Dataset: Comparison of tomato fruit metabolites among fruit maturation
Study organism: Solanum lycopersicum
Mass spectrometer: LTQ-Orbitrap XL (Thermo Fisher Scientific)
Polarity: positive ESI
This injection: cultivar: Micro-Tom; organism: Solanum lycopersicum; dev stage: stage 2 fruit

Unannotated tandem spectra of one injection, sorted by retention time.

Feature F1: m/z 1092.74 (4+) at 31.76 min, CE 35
mz_array: [1418.62,1417.81,1413.30,1412.61,1381.23,1380.51,1375.05,1088.54,1084.54,1083.93,1064.18,1059.88,1059.26,1057.29,1055.47,1053.09,1051.40,1031.44]
intensity_array: [100,3,4,7,19,13,5,19,3,3,51,34,4,10,10,4,3,3]

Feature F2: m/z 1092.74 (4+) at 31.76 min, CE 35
mz_array: [1419.83,1418.87,1414.55,1413.77,1382.53,1381.81,1376.02,1089.49,1088.87,1086.80,1066.05,1065.05,1064.45,1060.69,1060.01,1057.99,1056.38,1053.58]
intensity_array: [100,3,3,6,13,18,4,23,4,2,3,48,5,27,4,11,9,3]

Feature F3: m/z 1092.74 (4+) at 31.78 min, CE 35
mz_array: [1419.46,1418.67,1417.92,1413.49,1412.61,1381.70,1380.92,1375.74,1088.90,1088.23,1084.65,1064.34,1060.06,1059.36,1057.21,1055.54,1052.74,1036.25]
intensity_array: [42,100,5,7,6,17,30,5,29,12,6,76,46,7,11,21,5,5]

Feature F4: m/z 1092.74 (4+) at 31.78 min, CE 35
mz_array: [1419.39,1418.53,1413.46,1381.87,1381.08,1375.54,1089.65,1088.77,1084.36,1065.20,1064.43,1060.38,1059.76,1058.00,1057.22,1056.51,1055.69,1036.18]
intensity_array: [100,50,11,18,32,8,7,31,5,17,73,41,12,7,5,5,14,5]

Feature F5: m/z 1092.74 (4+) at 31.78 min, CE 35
mz_array: [1418.64,1412.93,1412.32,1380.98,1380.22,1375.45,1088.49,1084.23,1065.07,1064.12,1063.50,1059.95,1057.29,1055.47,1053.12,1051.26,1035.91,1031.90]
intensity_array: [100,10,2,30,3,3,24,4,2,53,3,35,7,12,3,2,3,3]

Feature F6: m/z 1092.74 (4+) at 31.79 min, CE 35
mz_array: [1420.87,1419.92,1419.29,1413.92,1408.13,1382.71,1382.08,1381.47,1376.23,1089.34,1065.17,1064.35,1060.66,1057.87,1056.35,1053.69,1051.75,1032.26]
intensity_array: [6,100,43,14,4,11,25,16,8,38,71,8,59,15,15,5,4,4]

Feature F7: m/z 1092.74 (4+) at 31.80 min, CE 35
mz_array: [1418.85,1417.96,1413.63,1412.70,1381.47,1380.67,1375.03,1088.94,1088.27,1084.14,1064.47,1063.76,1059.95,1057.43,1056.59,1055.50,1052.63,1031.84]
intensity_array: [100,5,5,6,15,14,4,14,8,3,33,19,36,7,3,11,3,3]

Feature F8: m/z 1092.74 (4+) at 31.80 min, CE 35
mz_array: [1419.43,1418.56,1413.53,1412.67,1382.12,1381.46,1380.77,1375.57,1088.92,1084.58,1064.48,1063.83,1060.15,1057.81,1057.07,1055.95,1055.33,1035.74]
intensity_array: [100,94,10,6,15,25,22,9,42,8,95,11,72,8,11,10,5,6]

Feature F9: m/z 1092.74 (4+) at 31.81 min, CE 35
mz_array: [1418.62,1413.50,1412.60,1380.93,1380.28,1375.60,1374.87,1364.18,1088.51,1084.19,1064.11,1059.80,1057.20,1055.86,1055.22,1052.95,1050.41,1031.85]
intensity_array: [100,2,8,27,4,3,4,5,24,4,51,37,8,5,5,5,2,2]

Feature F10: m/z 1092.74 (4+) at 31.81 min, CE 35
mz_array: [1420.01,1419.35,1414.64,1413.88,1383.23,1382.18,1376.46,1089.41,1086.97,1065.55,1064.94,1060.88,1060.11,1057.99,1056.53,1053.82,1036.87,1032.57]
intensity_array: [100,9,4,8,3,28,4,22,3,19,39,34,5,9,14,4,3,3]

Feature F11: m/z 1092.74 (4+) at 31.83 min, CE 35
mz_array: [1418.91,1417.99,1413.42,1412.67,1381.20,1380.25,1375.61,1374.82,1088.92,1088.28,1084.14,1064.60,1063.95,1060.10,1057.40,1055.67,1052.78,1035.99]
intensity_array: [100,12,5,4,35,6,4,3,17,12,4,29,38,37,8,10,3,4]

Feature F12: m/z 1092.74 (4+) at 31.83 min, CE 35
mz_array: [1419.04,1418.09,1413.55,1412.78,1381.93,1381.05,1375.69,1089.48,1088.71,1084.88,1064.52,1063.85,1060.11,1057.35,1056.20,1055.51,1035.94,1031.95]
intensity_array: [100,5,4,4,11,21,5,4,21,3,47,4,35,7,5,7,3,3]

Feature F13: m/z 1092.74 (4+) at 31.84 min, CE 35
mz_array: [1418.72,1413.24,1381.41,1380.75,1375.78,1375.11,1364.02,1088.49,1083.98,1064.15,1059.81,1057.43,1056.76,1055.51,1052.98,1050.92,1036.09,1031.48]
intensity_array: [100,8,8,23,3,6,4,28,4,61,40,4,5,13,4,3,3,3]

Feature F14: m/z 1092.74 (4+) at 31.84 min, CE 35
mz_array: [1420.03,1419.38,1413.91,1382.74,1382.01,1376.44,1365.69,1089.61,1087.07,1085.09,1065.66,1064.95,1061.15,1060.54,1058.30,1056.67,1053.85,1032.55]
intensity_array: [100,14,9,11,24,6,3,27,3,3,12,51,16,25,9,10,3,4]

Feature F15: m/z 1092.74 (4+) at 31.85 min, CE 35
mz_array: [1419.39,1418.69,1418.02,1413.56,1412.68,1381.58,1380.75,1375.52,1088.87,1088.18,1084.29,1065.20,1064.27,1063.56,1060.03,1057.30,1055.97,1055.27]
intensity_array: [46,100,14,10,12,21,31,5,27,12,9,6,74,6,55,13,10,9]

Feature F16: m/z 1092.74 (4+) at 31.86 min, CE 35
mz_array: [1419.43,1418.59,1413.64,1412.76,1382.13,1381.15,1375.01,1088.81,1084.41,1064.51,1060.51,1059.75,1057.85,1057.21,1056.40,1055.56,1052.92,1031.69]
intensity_array: [100,99,10,8,12,53,7,45,7,99,52,26,7,8,5,16,6,7]

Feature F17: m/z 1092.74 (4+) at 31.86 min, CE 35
mz_array: [1418.68,1417.94,1413.18,1412.47,1381.49,1380.76,1375.38,1088.53,1084.05,1064.19,1063.47,1059.78,1057.31,1055.44,1052.82,1050.74,1035.91,1031.37]
intensity_array: [100,6,6,5,7,21,5,22,4,53,3,38,10,11,3,4,2,3]

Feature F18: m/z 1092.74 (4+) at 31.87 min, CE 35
mz_array: [1420.93,1419.77,1414.42,1413.71,1382.46,1381.82,1376.03,1089.89,1089.24,1085.40,1064.98,1060.89,1060.24,1058.16,1057.11,1056.30,1053.56,1032.43]
intensity_array: [5,100,4,7,13,18,6,7,22,4,55,19,8,6,4,12,5,4]

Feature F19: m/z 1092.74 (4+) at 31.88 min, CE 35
mz_array: [1419.48,1418.73,1418.11,1413.73,1413.00,1381.43,1380.52,1375.18,1088.97,1088.24,1084.84,1064.26,1060.04,1059.34,1057.42,1055.83,1055.10,1035.81]
intensity_array: [34,100,18,4,7,30,16,6,25,14,4,79,51,7,12,13,6,5]

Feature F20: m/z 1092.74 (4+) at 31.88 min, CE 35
mz_array: [1419.37,1418.52,1413.64,1412.91,1381.78,1380.97,1375.82,1088.90,1084.82,1064.75,1064.11,1060.22,1059.48,1057.96,1057.22,1055.82,1052.95,1031.86]
intensity_array: [100,70,5,9,25,32,5,38,4,51,39,50,10,4,9,13,6,5]

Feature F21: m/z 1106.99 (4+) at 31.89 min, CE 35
mz_array: [1438.00,1437.24,1432.34,1431.54,1400.94,1399.97,1394.33,1103.60,1102.78,1078.66,1077.88,1074.39,1073.73,1071.47,1070.54,1069.79,1067.76,1050.14]
intensity_array: [100,9,6,3,8,23,3,7,13,62,3,35,6,4,4,7,2,3]

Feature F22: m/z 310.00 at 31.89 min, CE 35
mz_array: [309.62,292.77,291.98,290.82,285.99,274.08,268.80,265.03,251.74,241.75,181.83,139.88]
intensity_array: [100,1,1,1,1,1,1,1,1,1,1,1]

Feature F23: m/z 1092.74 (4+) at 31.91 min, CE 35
mz_array: [1418.84,1417.92,1413.67,1412.68,1381.90,1380.94,1375.40,1088.73,1064.34,1063.46,1060.10,1059.37,1057.27,1056.35,1055.47,1053.10,1036.02,1031.64]
intensity_array: [100,3,4,8,6,32,5,21,54,4,31,7,7,4,9,4,3,4]

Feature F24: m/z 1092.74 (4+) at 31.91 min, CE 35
mz_array: [1419.66,1418.82,1413.75,1413.03,1381.70,1380.86,1375.83,1089.07,1088.37,1084.56,1064.61,1064.00,1060.65,1059.91,1057.54,1055.61,1053.27,1031.85]
intensity_array: [59,100,8,10,32,21,9,35,7,5,77,11,28,28,9,8,7,4]

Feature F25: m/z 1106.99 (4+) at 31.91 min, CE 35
mz_array: [1437.93,1436.93,1431.84,1419.21,1400.66,1399.78,1394.59,1103.59,1102.76,1098.51,1078.55,1074.23,1070.79,1069.71,1067.72,1066.88,1064.83,1045.93]
intensity_array: [100,4,5,3,13,17,4,3,13,4,63,34,4,8,3,3,4,4]

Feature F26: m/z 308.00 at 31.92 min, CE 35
mz_array: [307.66,289.92,288.76,280.72,280.08,266.79,261.78,239.88,231.94,210.02,195.97,180.86]
intensity_array: [100,1,1,1,1,1,1,1,1,1,1,1]

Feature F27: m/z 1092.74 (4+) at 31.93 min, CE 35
mz_array: [1419.25,1418.45,1413.74,1412.87,1381.61,1380.81,1375.61,1089.24,1088.42,1084.34,1064.41,1063.80,1060.02,1057.50,1056.16,1055.51,1053.02,1036.09]
intensity_array: [90,100,7,16,25,36,6,14,29,8,90,12,69,12,5,15,8,8]

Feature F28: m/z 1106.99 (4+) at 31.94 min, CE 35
mz_array: [1438.37,1437.52,1432.59,1431.84,1400.46,1399.70,1394.79,1394.07,1102.97,1098.52,1078.58,1077.87,1074.70,1073.97,1071.77,1070.53,1069.64,1067.20]
intensity_array: [51,100,4,8,24,23,4,4,28,7,83,8,16,38,8,6,10,4]

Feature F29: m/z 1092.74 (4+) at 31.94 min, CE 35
mz_array: [1419.99,1418.93,1418.16,1413.73,1412.86,1382.06,1381.05,1375.61,1089.55,1088.77,1084.43,1064.50,1060.09,1057.97,1056.85,1055.57,1053.31,1036.21]
intensity_array: [18,100,7,5,7,14,30,4,5,33,4,72,41,6,12,14,4,5]

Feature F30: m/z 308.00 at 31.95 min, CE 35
mz_array: [307.62,298.82,290.79,289.87,288.88,279.83,267.32,261.86,251.97,249.97,248.79,236.81,230.24]
intensity_array: [100,1,1,1,1,1,1,1,1,1,1,1,1]

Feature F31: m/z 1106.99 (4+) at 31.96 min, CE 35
mz_array: [1438.38,1437.62,1432.44,1431.76,1419.50,1400.59,1399.85,1103.31,1102.68,1078.65,1078.04,1074.74,1074.06,1071.57,1070.26,1069.64,1067.34,1065.39]
intensity_array: [74,100,9,9,6,22,30,20,13,99,7,31,31,10,12,9,6,7]

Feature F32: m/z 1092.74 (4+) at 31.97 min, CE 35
mz_array: [1418.96,1418.17,1413.62,1412.68,1381.98,1381.01,1375.94,1374.97,1364.48,1088.67,1064.52,1063.78,1060.18,1059.38,1057.42,1055.63,1052.93,1036.49]
intensity_array: [100,8,6,5,10,25,3,4,2,22,51,6,35,4,8,10,4,2]

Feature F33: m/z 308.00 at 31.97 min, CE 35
mz_array: [307.63,290.73,289.74,287.12,279.72,266.82,262.77,262.06,249.97,248.89,247.84,230.85,207.77,180.88,163.83,150.83,120.86,113.92]
intensity_array: [100,1,1,1,1,1,1,1,1,1,1,1,1,1,1,1,1,1]

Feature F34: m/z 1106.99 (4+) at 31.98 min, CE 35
mz_array: [1437.98,1437.26,1431.96,1400.46,1399.76,1394.68,1102.76,1098.25,1078.47,1074.19,1073.54,1071.76,1071.09,1069.86,1067.46,1064.93,1049.70,1045.92]
intensity_array: [100,59,15,18,32,5,26,4,97,52,8,6,4,19,5,5,3,4]

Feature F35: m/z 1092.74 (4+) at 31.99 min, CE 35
mz_array: [1418.88,1417.97,1413.26,1412.32,1382.05,1381.06,1374.98,1088.68,1064.66,1063.92,1060.44,1059.71,1057.33,1056.20,1055.46,1052.62,1050.81,1031.45]
intensity_array: [100,7,10,3,4,28,3,21,30,27,19,17,9,5,7,3,4,3]

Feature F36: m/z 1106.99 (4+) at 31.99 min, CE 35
mz_array: [1437.90,1437.01,1432.45,1431.74,1419.34,1400.21,1399.33,1394.21,1102.94,1098.29,1078.54,1074.59,1073.95,1071.97,1071.21,1069.76,1064.85,1045.80]
intensity_array: [100,9,6,7,3,35,4,5,18,3,62,20,21,3,4,15,4,3]

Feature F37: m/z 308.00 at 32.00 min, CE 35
mz_array: [307.62,298.73,290.80,287.17,280.81,271.83,263.85,254.73,248.82,233.80,221.84,216.85,180.84,162.16,138.96]
intensity_array: [100,1,1,1,1,1,1,1,1,1,1,1,1,1,1]

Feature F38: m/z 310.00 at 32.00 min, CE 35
mz_array: [309.65,299.10,292.87,291.81,289.91,281.75,275.01,274.00,265.96,264.91,251.83,240.92,232.79,213.88,190.06,156.81,151.05,140.02]
intensity_array: [100,1,1,1,1,1,1,1,1,1,1,1,1,1,1,1,1,1]

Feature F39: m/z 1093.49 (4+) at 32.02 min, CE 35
mz_array: [1418.93,1412.94,1381.24,1375.64,1374.93,1089.56,1088.73,1084.27,1064.91,1064.12,1060.52,1059.84,1057.42,1055.86,1055.11,1053.09,1035.81,1031.68]
intensity_array: [100,7,35,3,3,2,24,3,15,41,11,24,7,9,3,3,2,3]

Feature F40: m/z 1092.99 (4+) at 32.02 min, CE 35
mz_array: [1419.25,1418.48,1412.89,1381.31,1380.49,1375.72,1375.01,1089.08,1088.36,1064.21,1060.06,1059.41,1057.24,1056.04,1055.30,1052.80,1051.11,1036.13]
intensity_array: [55,100,14,34,14,5,6,12,27,83,34,14,11,8,12,4,4,6]

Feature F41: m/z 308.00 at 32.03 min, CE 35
mz_array: [307.61,290.70,289.84,280.86,280.19,272.80,271.84,262.78,261.82,254.77,247.99,244.96,239.76,238.85,230.76]
intensity_array: [100,1,1,1,1,1,1,1,1,1,1,1,1,1,1]

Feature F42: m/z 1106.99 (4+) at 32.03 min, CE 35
mz_array: [1438.20,1437.36,1432.37,1419.26,1400.47,1399.52,1394.53,1102.82,1098.46,1078.56,1077.83,1074.29,1073.53,1071.44,1070.11,1067.23,1065.14,1045.74]
intensity_array: [99,88,8,6,46,18,5,31,9,100,6,59,7,7,11,5,8,6]

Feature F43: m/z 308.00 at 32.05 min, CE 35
mz_array: [307.67]
intensity_array: [100]

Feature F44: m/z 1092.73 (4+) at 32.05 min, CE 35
mz_array: [1419.36,1418.47,1413.30,1381.63,1380.79,1374.91,1089.37,1088.60,1064.64,1063.95,1060.15,1059.20,1057.40,1056.09,1055.33,1053.06,1051.51,1031.68]
intensity_array: [100,99,10,36,35,5,11,40,70,44,63,6,12,19,10,7,5,5]

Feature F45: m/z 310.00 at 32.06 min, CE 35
mz_array: [309.64,292.87,291.80,281.73,277.81,274.79,271.76,264.92,251.76,249.81,246.76,183.89,175.86,169.86,155.89,141.84,111.90]
intensity_array: [100,1,1,1,1,1,1,1,1,1,1,1,1,1,1,1,1]

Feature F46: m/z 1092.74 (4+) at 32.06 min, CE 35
mz_array: [1418.99,1418.22,1413.40,1412.69,1381.50,1380.80,1374.99,1088.54,1084.05,1064.61,1064.00,1059.98,1057.45,1056.46,1055.43,1053.42,1052.65,1036.01]
intensity_array: [100,53,4,9,17,28,8,32,5,26,47,42,9,4,12,4,4,4]

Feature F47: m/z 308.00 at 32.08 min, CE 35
mz_array: [307.62,290.86,289.69,268.26,265.72,263.76,262.73,249.90,249.02,247.77,243.89,211.76,112.85,100.89]
intensity_array: [100,1,1,1,1,1,1,1,1,1,1,1,1,1]

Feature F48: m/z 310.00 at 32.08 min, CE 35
mz_array: [309.60,304.05,300.90,292.82,291.71,289.78,286.74,283.81,281.71,278.88,268.73,263.72,252.02,241.80,178.89,168.84,154.86,136.85]
intensity_array: [100,1,1,1,1,1,1,1,1,1,1,1,1,1,1,1,1,1]

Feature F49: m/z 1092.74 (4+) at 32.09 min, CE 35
mz_array: [1419.24,1418.47,1413.56,1412.69,1381.61,1380.73,1375.50,1088.56,1084.18,1064.48,1063.82,1060.15,1059.45,1057.70,1056.96,1055.84,1055.12,1052.99]
intensity_array: [74,100,7,12,25,30,8,28,6,60,33,44,19,6,8,14,6,9]

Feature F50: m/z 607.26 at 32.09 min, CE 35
mz_array: [607.02]
intensity_array: [100]

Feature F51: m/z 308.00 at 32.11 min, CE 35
mz_array: [298.68,290.76,287.15,280.99,279.81,278.89,265.77,246.84,244.87,243.73,235.97,205.89,200.05,176.00,171.80,161.87,131.84]
intensity_array: [2,40,10,11,6,5,100,6,4,4,4,4,6,7,5,2,8]

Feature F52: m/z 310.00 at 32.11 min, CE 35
mz_array: [309.60,303.11,292.80,291.86,288.91,285.70,281.78,278.91,273.80,272.98,268.80,263.87,263.18,252.03,250.02,233.86,185.87,151.83]
intensity_array: [100,1,1,1,1,1,1,1,1,1,1,1,1,1,1,1,1,1]

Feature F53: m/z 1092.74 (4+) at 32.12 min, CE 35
mz_array: [1419.32,1418.51,1413.56,1412.82,1382.26,1381.49,1380.78,1375.82,1088.57,1084.28,1065.15,1064.46,1063.85,1060.10,1057.24,1056.08,1055.41,1031.73]
intensity_array: [100,99,8,11,9,34,25,8,47,8,10,66,25,59,11,6,14,7]

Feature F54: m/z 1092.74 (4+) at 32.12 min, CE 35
mz_array: [1418.76,1413.18,1412.48,1381.58,1380.85,1380.21,1375.23,1343.36,1089.00,1088.30,1084.45,1064.20,1059.95,1057.67,1057.04,1055.71,1053.21,1051.21]
intensity_array: [100,8,3,10,21,3,4,3,7,12,4,51,32,3,6,8,4,3]

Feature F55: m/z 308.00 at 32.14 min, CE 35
mz_array: [307.60,299.24,290.77,289.89,287.12,279.85,277.21,272.79,271.84,266.71,263.74,249.99,248.83,247.94,147.91,140.84]
intensity_array: [100,1,1,1,1,1,1,1,1,1,1,1,1,1,1,1]

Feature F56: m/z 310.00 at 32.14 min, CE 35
mz_array: [309.66,301.04,297.23,292.87,291.74,289.80,281.76,274.10,268.72,264.72,263.80,252.01,250.27,233.75,183.88,181.01,176.80,156.99]
intensity_array: [100,1,1,1,1,1,1,1,1,1,1,1,1,1,1,1,1,1]

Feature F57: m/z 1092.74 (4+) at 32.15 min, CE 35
mz_array: [1418.86,1417.98,1413.47,1412.64,1381.51,1380.65,1375.61,1089.06,1088.36,1084.45,1064.39,1063.70,1060.16,1059.41,1057.44,1056.47,1055.54,1053.06]
intensity_array: [100,5,4,5,16,16,5,12,15,4,47,5,27,8,7,4,7,4]

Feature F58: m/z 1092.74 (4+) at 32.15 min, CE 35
mz_array: [1419.13,1418.31,1413.41,1381.50,1380.72,1375.27,1088.95,1084.43,1064.51,1063.87,1060.20,1057.72,1056.43,1055.60,1053.37,1051.10,1036.24,1031.75]
intensity_array: [100,7,8,31,4,4,21,4,56,3,39,6,4,6,3,3,5,3]

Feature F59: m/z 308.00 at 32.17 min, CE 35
mz_array: [290.86,287.79,287.15,280.73,279.69,272.26,266.76,265.07,262.79,261.81,250.04,248.94,234.86,227.01,222.76,221.93,186.99,145.90]
intensity_array: [49,21,20,7,45,59,100,22,29,15,29,23,18,7,19,16,17,12]

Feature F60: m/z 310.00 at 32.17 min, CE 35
mz_array: [309.67]
intensity_array: [100]

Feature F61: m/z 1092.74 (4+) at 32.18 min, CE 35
mz_array: [1419.36,1418.51,1413.26,1412.39,1381.60,1380.74,1375.63,1088.99,1088.33,1064.99,1064.18,1060.10,1058.26,1057.60,1056.98,1055.76,1052.53,1031.88]
intensity_array: [100,74,16,6,30,25,6,29,13,23,69,63,5,10,12,17,5,7]

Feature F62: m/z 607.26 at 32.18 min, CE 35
mz_array: [607.02]
intensity_array: [100]

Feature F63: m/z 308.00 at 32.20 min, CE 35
mz_array: [307.65,299.00,290.80,289.81,287.33,272.88,272.18,266.71,262.09,249.83,248.98,244.73,243.81,234.96,213.77,173.05]
intensity_array: [100,1,1,1,1,1,1,1,1,1,1,1,1,1,1,1]

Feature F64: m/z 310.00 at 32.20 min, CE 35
mz_array: [309.64,304.82,292.88,291.86,290.87,289.72,281.78,279.94,279.09,273.90,272.05,263.77,251.89,250.89,249.88,222.92,177.89,150.87]
intensity_array: [100,1,1,1,1,1,1,1,1,1,1,1,1,1,1,1,1,1]

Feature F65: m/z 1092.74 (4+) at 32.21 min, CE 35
mz_array: [1419.49,1418.58,1413.49,1412.67,1381.62,1380.75,1375.14,1088.97,1088.18,1084.68,1064.47,1063.80,1060.10,1059.32,1057.34,1055.73,1052.52,1036.06]
intensity_array: [35,100,6,6,15,28,7,23,8,5,54,25,42,4,11,10,5,6]

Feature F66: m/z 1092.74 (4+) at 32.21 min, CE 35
mz_array: [1419.60,1418.78,1413.04,1381.91,1381.08,1375.76,1089.62,1088.74,1086.02,1084.46,1064.56,1063.85,1060.23,1059.53,1057.32,1055.91,1055.17,1053.10]
intensity_array: [46,100,9,13,33,6,6,29,4,8,73,7,45,5,9,12,4,4]

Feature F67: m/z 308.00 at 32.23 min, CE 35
mz_array: [307.65,296.23,290.94,289.76,287.74,280.71,272.73,271.70,266.72,260.05,248.77,247.83,203.77,181.09,117.93]
intensity_array: [100,1,1,1,1,1,1,1,1,1,1,1,1,1,1]

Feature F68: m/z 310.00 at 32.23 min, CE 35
mz_array: [300.07,292.78,291.71,289.93,281.74,280.15,274.89,268.78,265.73,251.92,249.91,247.24,233.78,231.83,211.83,195.78,192.80,167.93]
intensity_array: [10,20,100,10,17,2,8,25,5,13,2,5,5,2,3,2,2,3]

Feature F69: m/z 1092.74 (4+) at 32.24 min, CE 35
mz_array: [1418.98,1418.01,1413.66,1412.69,1381.31,1380.45,1375.07,1089.02,1088.38,1084.50,1065.40,1064.40,1063.68,1060.58,1059.90,1057.35,1055.82,1031.38]
intensity_array: [100,4,5,5,32,4,3,12,15,3,3,48,6,8,28,10,12,3]

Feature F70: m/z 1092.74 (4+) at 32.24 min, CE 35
mz_array: [1418.81,1418.02,1412.91,1381.03,1380.24,1375.89,1374.96,1088.95,1088.26,1084.64,1083.89,1064.32,1063.70,1059.99,1057.12,1055.64,1053.07,1031.44]
intensity_array: [100,15,12,37,3,3,4,13,16,3,3,57,8,38,9,12,5,3]

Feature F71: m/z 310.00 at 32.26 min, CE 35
mz_array: [309.66,292.83,291.80,291.19,289.84,281.76,265.71,263.76,253.89,252.12,245.95,198.14,177.96,147.83,123.92,120.84]
intensity_array: [100,1,1,1,1,1,1,1,1,1,1,1,1,1,1,1]

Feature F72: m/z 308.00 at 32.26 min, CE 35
mz_array: [307.68]
intensity_array: [100]

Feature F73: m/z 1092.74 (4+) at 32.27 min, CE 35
mz_array: [1418.90,1418.00,1413.03,1381.51,1380.72,1375.65,1374.91,1088.79,1084.15,1064.54,1063.88,1060.26,1059.65,1057.35,1055.77,1051.07,1035.93,1032.02]
intensity_array: [100,9,9,18,19,3,3,24,3,34,19,19,19,9,9,2,5,3]

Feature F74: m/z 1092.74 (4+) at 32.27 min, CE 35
mz_array: [1419.10,1418.32,1413.85,1412.94,1381.39,1380.63,1375.29,1089.40,1088.66,1084.80,1064.60,1063.94,1060.49,1059.81,1057.46,1056.69,1055.81,1031.69]
intensity_array: [100,9,4,7,30,4,4,9,19,3,53,13,24,20,6,4,10,4]
